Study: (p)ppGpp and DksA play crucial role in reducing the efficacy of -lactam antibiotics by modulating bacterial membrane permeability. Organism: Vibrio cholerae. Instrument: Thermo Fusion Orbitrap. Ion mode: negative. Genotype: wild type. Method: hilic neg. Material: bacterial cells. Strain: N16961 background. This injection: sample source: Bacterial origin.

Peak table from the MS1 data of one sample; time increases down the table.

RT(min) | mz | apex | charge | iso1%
12.81 | 98.9667 | 4.9e4 | - | -
12.81 | 157.0517 | 5.3e3 | - | -
12.81 | 436.7525 | 5.2e3 | - | -
12.84 | 408.9116 | 1.3e4 | - | -
12.84 | 248.8688 | 5.0e3 | - | -
12.90 | 492.8555 | 6.2e3 | - | -
12.90 | 144.0746 | 5.4e3 | - | -
12.93 | 134.8945 | 4.9e4 | - | -
12.93 | 180.8400 | 8.8e3 | - | -
12.93 | 132.9818 | 8.3e3 | - | -
12.93 | 143.9913 | 5.8e3 | - | -
12.93 | 296.9189 | 5.5e3 | - | -
12.93 | 426.8008 | 5.2e3 | - | -
12.93 | 354.8201 | 5.1e3 | - | -
12.96 | 294.9032 | 4.8e4 | - | -
13.04 | 124.0514 | 9.2e3 | - | -
13.04 | 139.0511 | 7.6e3 | - | -
13.07 | 134.0471 | 3.6e4 | - | -
13.07 | 506.7480 | 5.4e3 | - | -
13.07 | 212.8741 | 4.9e3 | - | -
13.13 | 394.8595 | 1.3e4 | - | -
13.13 | 386.8649 | 1.1e4 | - | -
13.16 | 466.8129 | 1.7e4 | - | -
13.16 | 78.9187 | 6.9e3 | - | -
13.16 | 232.8374 | 5.4e3 | - | -
13.19 | 127.0011 | 3.8e4 | - | -
13.19 | 117.0556 | 1.2e4 | - | -
13.22 | 115.0399 | 4.7e4 | - | -
13.22 | 264.8428 | 1.1e4 | - | -
13.22 | 378.8856 | 4.9e3 | - | -
13.22 | 295.9066 | 4.9e3 | - | -
13.25 | 550.7954 | 5.6e3 | - | -
13.25 | 402.7556 | 5.4e3 | - | -
13.25 | 272.9134 | 5.1e3 | - | -
13.29 | 134.8945 | 5.0e4 | - | -
13.32 | 138.0307 | 6.6e3 | - | -
13.32 | 172.1059 | 5.6e3 | - | -
13.32 | 664.7648 | 5.4e3 | - | -
13.32 | 518.6983 | 5.3e3 | - | -
13.35 | 127.0011 | 3.3e4 | - | -
13.35 | 155.0461 | 7.2e3 | - | -
13.35 | 484.8419 | 6.1e3 | - | -
13.37 | 490.8574 | 1.2e4 | - | -
13.37 | 312.9269 | 5.6e3 | - | -
13.40 | 134.0471 | 4.0e4 | - | -
13.40 | 85.0293 | 5.4e3 | - | -
13.40 | 490.7741 | 5.4e3 | - | -
13.40 | 161.9445 | 5.2e3 | - | -
13.43 | 282.2521 | 4.9e3 | - | -
13.46 | 223.0824 | 6.4e3 | - | -
13.46 | 164.0464 | 6.0e3 | - | -
13.46 | 330.8981 | 5.4e3 | - | -
13.52 | 360.8227 | 1.2e4 | - | -
13.55 | 171.1026 | 4.2e4 | - | -
13.58 | 134.0471 | 3.5e4 | - | -
13.58 | 394.8784 | 1.0e4 | - | -
13.64 | 129.0556 | 5.0e4 | - | -
13.73 | 506.8886 | 8.1e3 | - | -
13.73 | 139.0148 | 5.6e3 | - | -
13.82 | 134.0471 | 3.3e4 | - | -
13.82 | 130.9571 | 5.5e3 | - | -
13.82 | 211.1340 | 5.4e3 | - | -
13.88 | 141.0304 | 6.8e3 | - | -
13.91 | 388.9129 | 6.9e3 | - | -
13.94 | 137.0355 | 1.8e4 | - | -
13.94 | 202.9874 | 1.5e4 | - | -
13.94 | 136.0402 | 8.1e3 | - | -
13.94 | 662.7672 | 6.0e3 | - | -
13.96 | 173.5507 | 6.1e3 | - | -
13.96 | 416.8412 | 5.2e3 | - | -
13.99 | 127.0011 | 3.8e4 | - | -
13.99 | 194.9556 | 6.0e3 | - | -
13.99 | 532.8422 | 5.5e3 | - | -
14.02 | 98.0246 | 4.2e4 | - | -
14.05 | 113.0355 | 1.8e4 | - | -
14.05 | 112.9991 | 6.0e3 | - | -
14.05 | 468.9238 | 4.9e3 | - | -
14.08 | 115.0511 | 5.7e3 | - | -
14.11 | 412.9574 | 9.4e3 | - | -
14.11 | 158.1266 | 5.3e3 | - | -
14.14 | 173.1182 | 5.5e3 | - | -
14.17 | 134.0471 | 4.0e4 | - | -
14.26 | 143.0712 | 4.5e4 | - | -
14.29 | 156.0665 | 6.1e3 | - | -
14.29 | 274.8541 | 5.6e3 | - | -
14.29 | 269.2488 | 5.6e3 | - | -
14.35 | 330.8982 | 5.6e3 | - | -
14.38 | 122.0246 | 4.7e4 | - | -
14.38 | 110.0246 | 9.0e3 | - | -
14.38 | 169.0618 | 5.7e3 | - | -
14.38 | 113.0606 | 5.5e3 | - | -
14.38 | 382.8864 | 5.0e3 | - | -
14.41 | 134.9444 | 6.0e3 | - | -
14.41 | 320.7469 | 6.0e3 | - | -
14.44 | 126.0194 | 5.6e3 | - | -
14.47 | 157.0869 | 4.3e4 | - | -
14.53 | 102.0195 | 1.7e4 | - | -
14.55 | 112.0514 | 4.9e3 | - | -
14.58 | 134.8945 | 4.9e4 | - | -
14.58 | 384.8671 | 1.9e4 | - | -
14.58 | 640.7201 | 5.5e3 | - | -
14.58 | 178.0621 | 5.3e3 | - | -
14.58 | 468.8679 | 5.2e3 | - | -
14.64 | 134.0471 | 3.7e4 | - | -
14.64 | 158.0902 | 5.4e3 | - | -
14.67 | 173.0818 | 5.4e3 | - | -
14.70 | 83.0249 | 4.7e4 | - | -
14.70 | 326.1108 | 5.4e3 | - | -
14.73 | 126.0194 | 5.9e3 | - | -
14.73 | 354.8202 | 5.5e3 | - | -
14.73 | 436.7526 | 5.1e3 | - | -
14.73 | 126.0307 | 5.1e3 | - | -
14.76 | 143.0712 | 4.0e4 | - | -
14.76 | 566.7695 | 5.7e3 | - | -
14.76 | 215.0328 | 5.4e3 | - | -
14.82 | 180.8399 | 5.5e3 | - | -
14.82 | 123.0279 | 5.0e3 | - | -
14.85 | 378.8856 | 5.0e3 | - | -
14.88 | 296.9189 | 4.9e3 | - | -
14.94 | 382.8865 | 5.6e3 | - | -
14.94 | 336.9712 | 5.6e3 | - | -
14.96 | 87.0086 | 2.0e4 | - | -
14.96 | 492.8555 | 5.2e3 | - | -
14.99 | 324.9821 | 5.1e3 | - | -
15.02 | 178.0622 | 5.4e3 | - | -
15.05 | 174.9924 | 3.4e4 | - | -
15.05 | 336.7782 | 5.1e3 | - | -
15.11 | 129.0556 | 4.5e4 | - | -
15.11 | 522.7794 | 5.6e3 | - | -
15.14 | 378.8647 | 6.4e3 | - | -
15.14 | 140.0352 | 5.6e3 | - | -
15.17 | 221.0667 | 5.3e3 | - | -
15.20 | 83.0249 | 4.9e4 | - | -
15.29 | 486.8901 | 4.9e3 | - | -
15.32 | 129.0556 | 4.7e4 | - | -
15.35 | 120.9276 | 6.5e3 | - | -
15.38 | 191.1078 | 5.6e3 | - | -
15.38 | 211.1340 | 5.0e3 | - | -
15.44 | 122.0246 | 5.0e4 | - | -
15.44 | 158.0821 | 5.5e3 | - | -
15.47 | 171.1026 | 4.5e4 | - | -
15.47 | 88.0038 | 9.8e3 | - | -
15.47 | 112.0402 | 6.4e3 | - | -
15.47 | 416.8412 | 5.5e3 | - | -
15.47 | 299.0066 | 5.0e3 | - | -
15.49 | 83.0249 | 4.9e4 | - | -
15.49 | 134.8945 | 4.7e4 | - | -
15.49 | 314.9803 | 1.2e4 | - | -
15.49 | 280.9274 | 5.8e3 | - | -
15.55 | 129.0556 | 4.6e4 | - | -
15.61 | 134.0471 | 3.8e4 | - | -
15.61 | 199.1340 | 1.2e4 | - | -
15.61 | 230.9235 | 9.6e3 | - | -
15.61 | 223.0824 | 6.4e3 | - | -
15.67 | 148.0614 | 8.7e3 | - | -
15.70 | 83.0249 | 4.7e4 | - | -
15.73 | 130.0589 | 5.3e3 | - | -
15.76 | 127.0011 | 3.5e4 | - | -
15.82 | 99.0086 | 9.2e3 | - | -
15.85 | 202.0263 | 6.9e3 | - | -
15.85 | 240.7982 | 4.9e3 | - | -
15.91 | 83.0249 | 4.4e4 | - | -
15.91 | 192.9586 | 1.6e4 | - | -
15.91 | 221.9706 | 5.2e3 | - | -
15.91 | 96.9599 | 5.0e3 | - | -
15.97 | 116.9723 | 4.7e4 | - | -
15.97 | 590.8324 | 5.3e3 | - | -
15.97 | 670.8379 | 5.1e3 | - | -
16.02 | 428.8569 | 5.4e3 | - | -
16.05 | 312.9327 | 6.7e3 | - | -
16.08 | 129.0556 | 4.9e4 | - | -
16.11 | 236.9713 | 6.7e3 | - | -
16.11 | 348.7863 | 5.3e3 | - | -
16.14 | 134.8945 | 4.8e4 | - | -
16.14 | 143.0712 | 4.5e4 | - | -
16.14 | 83.0249 | 3.9e4 | - | -
16.14 | 114.0195 | 2.4e4 | - | -
16.14 | 648.7908 | 5.1e3 | - | -
16.17 | 232.8374 | 5.1e3 | - | -
16.23 | 134.0471 | 3.9e4 | - | -
16.23 | 124.0038 | 5.3e3 | - | -
16.26 | 87.0198 | 7.8e3 | - | -
16.26 | 177.0920 | 5.1e3 | - | -
16.29 | 131.0712 | 1.3e4 | - | -
16.29 | 184.9943 | 7.7e3 | - | -
16.32 | 134.8945 | 5.0e4 | - | -
16.32 | 128.0352 | 1.8e4 | - | -
16.35 | 98.0246 | 4.6e4 | - | -
16.35 | 103.0399 | 1.0e4 | - | -
16.38 | 215.0099 | 6.6e3 | - | -
16.44 | 91.0035 | 1.4e4 | - | -
16.44 | 180.8399 | 6.6e3 | - | -
16.47 | 183.1026 | 5.9e3 | - | -
16.47 | 296.9189 | 5.4e3 | - | -
16.50 | 426.8777 | 5.5e3 | - | -
16.64 | 92.9747 | 5.2e3 | - | -
16.64 | 380.8894 | 5.1e3 | - | -
16.67 | 129.0556 | 4.8e4 | - | -
16.67 | 231.0063 | 5.2e3 | - | -
16.70 | 140.0352 | 5.5e3 | - | -
